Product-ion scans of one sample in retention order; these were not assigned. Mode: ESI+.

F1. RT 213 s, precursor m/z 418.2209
(396.201,1000) | (133.086,533) | (89.059,395) | (396.704,392) | (374.186,232) | (349.184,219) | (405.210,187) | (305.156,168) | (365.186,139) | (393.203,126) | (361.179,122) | (406.210,120) | (177.114,115) | (101.060,115) | (330.163,102) | (321.161,93) | (277.093,87) | (343.177,86) | (395.154,79) | (251.080,77) | (397.200,75) | (307.103,72) | (286.135,69) | (321.121,66) | (308.148,62)

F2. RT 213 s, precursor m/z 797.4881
(133.085,1000) | (89.060,518) | (177.112,456) | (221.136,365) | (277.162,122) | (101.060,109) | (145.084,102) | (265.169,91) | (134.088,89) | (131.068,84) | (239.149,76) | (215.127,62) | (175.097,59) | (189.117,57) | (127.076,57) | (327.196,51) | (178.115,43) | (309.194,42) | (173.078,41) | (251.151,39) | (87.045,37) | (266.172,37) | (340.207,34) | (278.167,33) | (753.453,33) | (219.121,31) | (710.965,30) | (371.224,29)

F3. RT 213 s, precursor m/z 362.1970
(359.685,1000) | (86.095,638) | (271.100,528) | (232.085,504) | (195.061,473)

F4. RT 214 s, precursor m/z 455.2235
(421.224,1000) | (421.725,347) | (429.204,212) | (429.702,116) | (422.226,107) | (233.070,57) | (407.189,56) | (407.691,54) | (251.079,34) | (385.184,33) | (156.055,23) | (341.658,23) | (421.153,20) | (433.190,20) | (430.200,20) | (431.198,19) | (437.199,19) | (145.082,18) | (315.139,17) | (319.139,17) | (321.126,16) | (378.170,16) | (439.186,16) | (297.116,15) | (411.686,15) | (363.161,14) | (358.174,14) | (432.237,14)

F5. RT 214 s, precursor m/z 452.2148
(421.222,1000) | (429.204,969) | (421.726,451) | (429.709,414) | (407.187,139) | (277.098,136) | (430.208,91) | (341.155,74) | (385.683,65) | (385.179,63) | (251.079,56) | (407.698,53) | (408.193,53) | (319.139,48) | (145.016,47) | (432.213,45) | (422.730,45) | (419.215,43) | (422.232,42) | (233.071,40) | (329.108,40) | (409.685,39) | (243.117,35) | (450.282,34) | (376.666,33) | (430.716,33) | (431.208,33) | (364.169,32)

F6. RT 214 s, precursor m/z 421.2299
(418.717,1000) | (418.214,483) | (419.218,313) | (89.059,214) | (180.101,144) | (396.201,126) | (419.720,115) | (405.211,111) | (396.706,104) | (208.096,90) | (233.070,86) | (133.086,71) | (393.213,58) | (374.685,55) | (177.112,48) | (286.136,45) | (349.184,44) | (303.170,44) | (361.183,44)

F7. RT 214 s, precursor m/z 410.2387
(89.060,1000) | (393.210,881) | (405.211,739) | (133.085,567) | (361.183,525) | (349.182,489) | (305.156,449) | (317.155,369) | (350.183,254) | (406.216,189) | (261.130,173) | (394.211,170) | (87.043,147) | (173.079,143) | (144.077,136) | (166.089,136) | (177.109,130) | (145.086,121) | (217.100,101) | (134.087,97) | (84.962,78) | (101.062,76) | (375.206,65) | (362.189,63) | (311.890,61) | (332.975,61) | (273.136,58)

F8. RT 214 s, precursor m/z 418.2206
(418.215,1000) | (396.206,64) | (133.088,52) | (405.211,51) | (396.699,44) | (89.058,43) | (393.209,37) | (374.185,35) | (349.181,32) | (124.074,23) | (261.129,21) | (330.075,21) | (188.102,20) | (375.203,18) | (84.080,17) | (261.191,17) | (217.101,16) | (237.150,16) | (166.100,15) | (173.079,15) | (406.215,15) | (415.391,15)

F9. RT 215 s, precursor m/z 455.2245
(421.221,1000) | (421.725,446) | (429.205,354) | (429.702,258) | (430.208,96) | (386.180,77) | (432.235,67) | (227.175,58) | (453.171,55) | (232.903,54) | (385.177,53) | (229.153,51) | (277.101,50) | (385.681,48)

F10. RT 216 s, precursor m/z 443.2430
(440.227,1000) | (440.729,720) | (441.229,239) | (89.060,140) | (418.213,90) | (393.211,72) | (441.729,72) | (405.206,54) | (133.086,51) | (261.127,46) | (418.715,40) | (349.183,33) | (437.238,33) | (317.156,29) | (361.185,28)

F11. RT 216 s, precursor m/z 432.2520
(133.086,1000) | (89.060,918) | (349.183,726) | (393.210,646) | (405.209,564) | (305.157,439) | (361.182,324) | (261.129,304) | (217.105,240) | (177.112,234) | (144.076,223) | (317.158,208) | (173.076,144) | (350.188,142) | (101.058,135) | (394.212,110) | (362.185,103) | (145.085,89) | (406.213,81) | (134.089,81) | (166.089,73) | (306.161,72) | (221.139,59) | (331.172,58) | (318.163,57) | (172.090,54) | (275.140,51) | (375.197,49)

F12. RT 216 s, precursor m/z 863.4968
(133.084,1000)

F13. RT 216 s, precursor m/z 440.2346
(418.217,1000) | (89.059,952) | (393.208,697) | (349.184,547) | (418.712,477) | (305.156,461) | (437.235,441) | (133.086,393) | (405.210,345) | (177.113,275) | (301.217,250) | (261.131,234) | (361.181,205) | (317.152,195) | (419.216,149) | (134.095,132) | (396.205,132) | (283.202,128) | (343.169,126) | (221.138,125) | (330.156,114) | (438.242,114) | (145.085,112) | (321.124,107) | (166.089,105) | (365.179,102) | (321.154,99)

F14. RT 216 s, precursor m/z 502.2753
(499.259,1000) | (499.758,598) | (500.257,234) | (443.237,111) | (133.083,105) | (349.189,102) | (302.146,100) | (462.206,97) | (461.203,80) | (314.364,77) | (472.200,75) | (485.150,73) | (327.124,72)

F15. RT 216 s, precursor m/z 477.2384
(443.236,1000) | (443.737,529) | (451.216,381) | (451.721,209) | (444.238,117) | (452.219,73) | (277.095,50) | (453.218,49) | (429.203,47) | (444.747,38) | (454.224,34) | (89.060,33) | (430.204,28) | (233.070,26) | (251.079,26) | (376.670,19) | (475.159,19) | (321.126,18) | (407.197,18) | (319.141,16) | (376.171,16) | (429.704,15) | (454.728,14) | (445.238,14) | (341.657,12) | (452.722,12) | (278.095,10)

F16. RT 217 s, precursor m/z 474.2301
(451.217,1000) | (443.235,999) | (451.719,371) | (443.736,314) | (429.203,144) | (444.239,137) | (452.218,134) | (348.075,87) | (407.193,83) | (233.069,76) | (341.154,66) | (251.082,64) | (429.706,53) | (385.178,51) | (454.224,47) | (440.733,46) | (277.096,41) | (453.216,41) | (376.176,36) | (407.692,36) | (354.164,35) | (207.051,32) | (377.178,28) | (453.718,27) | (229.153,26) | (303.110,26) | (363.167,25) | (408.198,23)

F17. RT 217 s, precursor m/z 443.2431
(440.228,1000) | (440.729,947) | (441.228,232) | (418.213,111) | (89.059,109) | (418.716,69) | (393.206,58) | (305.157,56) | (177.113,52) | (349.181,43)

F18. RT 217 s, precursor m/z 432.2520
(89.059,1000) | (133.085,995) | (393.208,752) | (349.183,675) | (305.157,531) | (405.210,500) | (177.112,319) | (361.185,283) | (261.131,240) | (87.043,223) | (317.159,198) | (217.104,179) | (394.216,167) | (101.059,164) | (144.076,141) | (350.184,132) | (406.212,124) | (145.085,98) | (166.089,93) | (375.197,87) | (134.088,84) | (173.076,81) | (273.133,71) | (306.161,71) | (362.186,68) | (90.063,66) | (318.159,63) | (262.132,62)

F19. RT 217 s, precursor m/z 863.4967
(863.482,1000) | (863.356,6) | (863.231,6)

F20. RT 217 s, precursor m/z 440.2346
(418.214,1000) | (349.180,675) | (437.232,667) | (393.209,652) | (133.085,627) | (405.208,600) | (418.718,596) | (89.059,581) | (361.181,466) | (305.158,323) | (144.077,268) | (299.138,258) | (317.157,233) | (217.104,231) | (188.103,229) | (396.209,226) | (173.076,207) | (277.121,195) | (283.208,191) | (221.139,187) | (343.168,174) | (233.111,170) | (394.214,170) | (99.987,159)

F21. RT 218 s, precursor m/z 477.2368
(443.234,1000) | (443.736,419) | (451.218,308) | (451.720,151) | (444.241,134) | (429.204,56) | (429.712,55) | (454.233,52) | (452.222,50) | (385.184,43) | (430.209,42) | (277.097,35) | (89.062,35) | (475.163,34) | (233.075,33) | (465.228,29) | (376.170,28) | (452.724,28) | (444.737,28) | (365.147,27) | (199.094,23) | (453.214,21) | (341.142,21) | (414.189,21) | (207.056,20) | (90.977,20) | (243.116,20) | (380.394,18)

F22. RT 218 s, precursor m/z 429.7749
(393.208,1000) | (89.060,804) | (349.186,619) | (405.209,616) | (305.157,578) | (361.181,477) | (133.084,438) | (101.059,296) | (144.076,227) | (394.210,214) | (261.131,199) | (317.163,193) | (331.179,167) | (217.111,158) | (221.136,155) | (427.216,148) | (166.087,136) | (428.217,130) | (145.084,127) | (233.141,116) | (375.192,116) | (347.171,112) | (151.078,99) | (217.086,90) | (173.050,85) | (173.078,82) | (304.136,82) | (391.188,82)

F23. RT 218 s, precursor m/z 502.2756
(133.086,1000) | (499.261,991) | (465.249,579) | (499.756,462) | (89.058,425) | (195.125,379) | (207.125,354) | (145.087,342) | (283.176,329) | (500.255,291) | (177.108,283) | (500.144,271) | (360.888,237)

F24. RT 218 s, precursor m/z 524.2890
(521.269,1000) | (521.772,985) | (522.275,378) | (89.059,182) | (133.086,84) | (261.124,84) | (394.012,82) | (522.765,80) | (451.078,69) | (511.282,64) | (452.217,61) | (75.062,56)

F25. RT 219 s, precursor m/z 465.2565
(462.241,1000) | (462.742,705) | (463.244,161) | (440.229,98) | (393.209,83) | (349.181,67) | (405.210,60) | (437.243,58) | (89.060,50) | (133.087,44) | (449.243,43) | (463.746,42) | (361.177,41)

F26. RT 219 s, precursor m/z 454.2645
(393.209,1000) | (133.085,922) | (89.059,875) | (349.182,723) | (305.156,509) | (405.211,500) | (449.236,495) | (437.237,430) | (177.113,379) | (361.183,328) | (261.129,243) | (350.190,240) | (450.234,200) | (221.139,158) | (217.105,129) | (166.091,123) | (145.086,112) | (438.242,109) | (173.079,100) | (144.077,99) | (362.188,93) | (306.158,91) | (375.202,90) | (394.215,88) | (229.156,84) | (150.078,74) | (439.242,71) | (90.063,68)

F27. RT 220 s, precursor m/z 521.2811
(89.059,1000) | (133.087,857) | (481.213,572) | (227.175,553) | (465.247,519) | (473.232,434) | (295.165,405) | (485.230,400) | (473.735,399) | (513.289,387) | (465.752,362) | (482.219,339) | (484.725,335) | (481.717,277) | (177.109,254) | (86.096,251) | (199.181,234) | (261.134,225) | (511.274,207) | (499.257,202) | (217.106,201) | (492.202,196) | (213.122,193) | (518.269,182) | (450.154,179) | (315.829,177) | (484.219,176) | (519.334,176)

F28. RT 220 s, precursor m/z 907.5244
(178.114,1000) | (622.048,786)

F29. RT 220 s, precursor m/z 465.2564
(462.240,1000) | (462.741,729) | (463.243,232) | (89.059,95) | (393.209,62) | (303.086,61) | (463.743,59) | (440.231,58) | (133.085,52) | (437.235,42)

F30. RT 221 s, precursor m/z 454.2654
(133.085,1000) | (89.060,845) | (393.209,511) | (349.183,452) | (437.237,420) | (449.236,357) | (305.158,344) | (361.181,220) | (261.130,208) | (405.211,189) | (144.077,183) | (177.113,157) | (217.104,155) | (394.214,146) | (438.239,108) | (450.238,98) | (221.136,85) | (350.182,84) | (145.087,75) | (406.208,74) | (317.156,72) | (101.061,62) | (87.045,60) | (134.090,60) | (362.179,55) | (331.173,54) | (273.130,49) | (90.062,49)

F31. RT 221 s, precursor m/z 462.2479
(89.059,1000) | (303.087,800) | (133.086,735) | (440.226,725) | (437.233,679) | (440.732,449) | (393.210,413) | (449.239,382) | (349.181,380) | (261.139,357) | (361.184,317) | (405.206,278) | (217.109,240) | (343.169,236) | (305.151,221) | (406.222,221) | (309.193,213) | (233.108,205) | (166.089,190) | (374.190,182) | (450.234,180) | (247.131,178) | (386.055,171)

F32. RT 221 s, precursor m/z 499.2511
(465.248,1000) | (465.752,543) | (473.231,386) | (466.252,164) | (473.735,153) | (474.233,82) | (451.218,68) | (497.277,66) | (497.169,52) | (385.178,50) | (466.754,46) | (251.079,46) | (451.718,46) | (476.238,36) | (170.061,32) | (437.095,31) | (475.232,30) | (363.164,24) | (133.084,24) | (277.094,24) | (481.229,23) | (481.713,23) | (347.210,21) | (473.164,21) | (401.198,20)

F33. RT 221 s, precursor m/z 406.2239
(175.077,1000) | (403.717,700) | (153.053,449) | (349.170,357) | (133.087,300) | (183.085,280)

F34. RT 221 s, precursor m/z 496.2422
(465.250,1000) | (473.232,718) | (473.735,499) | (465.751,477) | (451.218,171) | (466.249,148) | (407.190,97) | (466.751,76) | (474.237,73) | (233.068,63) | (398.184,63) | (328.302,52) | (462.268,52) | (124.075,51) | (311.088,51) | (300.330,49) | (277.102,48) | (474.729,47) | (319.141,46) | (474.410,46)

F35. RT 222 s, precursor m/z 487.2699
(484.254,1000) | (484.755,605) | (485.256,218) | (133.085,83) | (393.210,82) | (89.060,73) | (485.758,72) | (437.234,48)

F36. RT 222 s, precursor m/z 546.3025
(543.287,1000) | (543.790,514) | (544.289,141) | (503.221,89) | (133.087,82) | (506.247,77) | (276.087,74) | (437.231,65) | (487.779,64) | (89.060,62) | (303.951,58) | (369.212,58) | (405.232,57) | (523.288,57)

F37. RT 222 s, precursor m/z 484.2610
(133.086,1000) | (89.060,792) | (393.211,627) | (437.236,616) | (462.242,442) | (349.184,412) | (481.263,402) | (405.209,338) | (177.111,333) | (261.132,317) | (449.237,284) | (361.184,232) | (463.243,217) | (144.079,196) | (450.249,180) | (101.062,137) | (305.155,137) | (482.270,129) | (462.750,128) | (299.133,118) | (394.217,118) | (343.163,112) | (175.092,110)

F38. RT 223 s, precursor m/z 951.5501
(948.556,1000) | (785.647,750)

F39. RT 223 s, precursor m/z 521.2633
(487.261,1000) | (487.763,470) | (495.245,369) | (495.746,274) | (488.264,147) | (496.250,60) | (473.233,58) | (498.252,38) | (473.732,37) | (277.092,30) | (474.237,23) | (420.197,20) | (488.763,19) | (251.080,19) | (207.059,17) | (519.246,16) | (498.777,14) | (407.193,14) | (464.734,14) | (497.250,13) | (243.119,13) | (89.058,13) | (398.187,12) | (451.221,12) | (487.700,11) | (451.721,11) | (385.677,10)

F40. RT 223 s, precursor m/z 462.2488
(133.085,1000) | (89.059,865) | (177.111,314) | (145.085,204) | (101.060,81) | (239.149,73) | (161.098,71) | (102.068,67) | (283.173,65) | (303.087,64) | (168.107,56) | (117.076,50) | (87.044,50) | (183.112,47) | (459.288,47) | (124.080,46) | (327.198,45) | (134.088,42) | (178.112,42) | (195.126,41) | (215.127,39) | (233.072,39) | (175.097,38) | (159.106,35) | (428.730,33) | (354.903,33) | (437.215,32) | (131.074,31)

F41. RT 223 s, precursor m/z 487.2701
(484.253,1000) | (484.756,492) | (485.255,204) | (133.086,75) | (89.059,75) | (485.761,56) | (437.239,43)

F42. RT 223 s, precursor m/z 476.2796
(229.155,1000) | (133.085,210) | (89.059,205) | (230.157,165) | (393.210,130) | (120.080,123) | (219.148,103) | (437.236,97) | (349.182,89) | (449.236,79) | (177.112,61) | (70.065,61) | (305.157,59) | (405.211,49) | (247.143,45) | (101.059,38) | (261.129,36) | (376.224,34) | (145.088,27) | (361.182,25) | (121.084,19) | (217.102,18) | (245.129,18) | (394.211,18) | (450.238,17) | (406.216,17) | (377.226,16) | (317.154,16)

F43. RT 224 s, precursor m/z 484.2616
(89.060,1000) | (133.085,796) | (393.210,778) | (437.235,735) | (177.112,416) | (481.261,372) | (462.742,361) | (349.182,355) | (305.155,320) | (101.059,279) | (217.105,256) | (462.243,216) | (482.270,205) | (449.227,202) | (405.208,198) | (116.071,182) | (361.179,168) | (172.089,165) | (261.132,164) | (221.137,162) | (166.090,155) | (476.273,148) | (335.016,141) | (247.130,136) | (321.155,129) | (365.181,119)

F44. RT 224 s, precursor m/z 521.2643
(487.262,1000) | (487.765,553) | (495.247,392) | (495.745,192) | (488.264,141) | (473.232,96) | (496.249,80) | (498.252,45) | (385.181,39) | (496.751,33) | (277.103,32) | (177.111,27) | (519.268,26) | (233.071,24) | (488.334,22) | (488.767,22) | (89.061,21) | (214.055,19) | (399.657,18) | (288.126,18) | (429.663,18) | (473.732,18) | (155.084,17) | (344.123,17)

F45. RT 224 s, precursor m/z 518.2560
(495.245,1000) | (487.262,954) | (495.749,478) | (487.762,317) | (484.250,118) | (398.191,101) | (488.261,93) | (496.246,85) | (515.349,80) | (473.228,73) | (498.250,62) | (516.346,61) | (251.083,49) | (488.767,45) | (277.095,44) | (457.113,44) | (496.749,41) | (473.732,34) | (503.241,34) | (477.132,32) | (420.202,32) | (385.187,30) | (248.928,28) | (327.061,28)

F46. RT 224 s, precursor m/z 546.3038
(133.086,1000) | (177.111,514) | (89.059,434) | (543.285,198) | (145.082,159) | (178.119,106) | (131.068,104) | (283.172,101) | (101.060,90) | (251.150,75) | (484.171,71) | (487.258,69) | (189.109,68) | (372.227,59) | (59.052,58) | (87.045,58) | (239.144,58) | (390.910,58) | (460.000,58) | (309.186,57)

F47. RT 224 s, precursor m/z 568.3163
(565.302,1000) | (565.802,753) | (566.299,352) | (133.085,154) | (261.133,82) | (177.113,79) | (213.131,63) | (89.060,58) | (521.182,58) | (503.160,56) | (526.742,55)

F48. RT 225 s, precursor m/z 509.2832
(506.266,1000) | (506.767,701) | (507.271,303) | (89.060,93) | (507.770,92) | (133.084,61) | (393.210,56) | (305.158,55)

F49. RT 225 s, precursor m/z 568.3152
(565.298,1000) | (565.800,629) | (177.109,154) | (133.083,122) | (89.059,104) | (226.952,103) | (566.284,101) | (509.276,86) | (566.328,84) | (525.253,83) | (565.366,79) | (566.794,69) | (519.146,68) | (213.128,65) | (521.177,60) | (503.154,58) | (522.150,56) | (526.246,55) | (195.107,54) | (449.232,54) | (523.276,52) | (438.191,51) | (180.102,50) | (387.046,50) | (525.169,50) | (248.251,49)

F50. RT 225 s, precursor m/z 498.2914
(133.085,1000) | (89.059,842) | (393.208,594) | (481.264,590) | (437.234,554) | (305.156,436) | (493.264,401) | (349.183,395) | (177.112,341) | (449.235,292) | (405.209,279) | (261.131,222) | (166.089,134) | (144.075,126) | (217.102,125) | (394.211,122) | (361.179,113) | (438.240,112) | (101.060,107) | (450.244,104) | (317.154,100) | (350.186,98) | (494.271,96) | (134.086,89) | (145.085,88) | (165.090,84) | (188.103,81) | (90.064,78)

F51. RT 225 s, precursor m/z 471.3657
(471.359,1000) | (229.155,69) | (120.080,64) | (89.060,59) | (219.149,40) | (454.326,36) | (436.311,32) | (72.081,30) | (311.196,29) | (70.066,28) | (408.948,27) | (453.344,26) | (202.897,24) | (357.693,24) | (110.970,23)

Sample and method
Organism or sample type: Homo sapiens
Instrument: maXis
Preparation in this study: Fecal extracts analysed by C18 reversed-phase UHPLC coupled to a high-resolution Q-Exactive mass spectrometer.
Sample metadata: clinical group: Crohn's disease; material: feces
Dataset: IBD Severity Part 2 Human Samples
Keywords: Human, IBD, Fecal, Serum
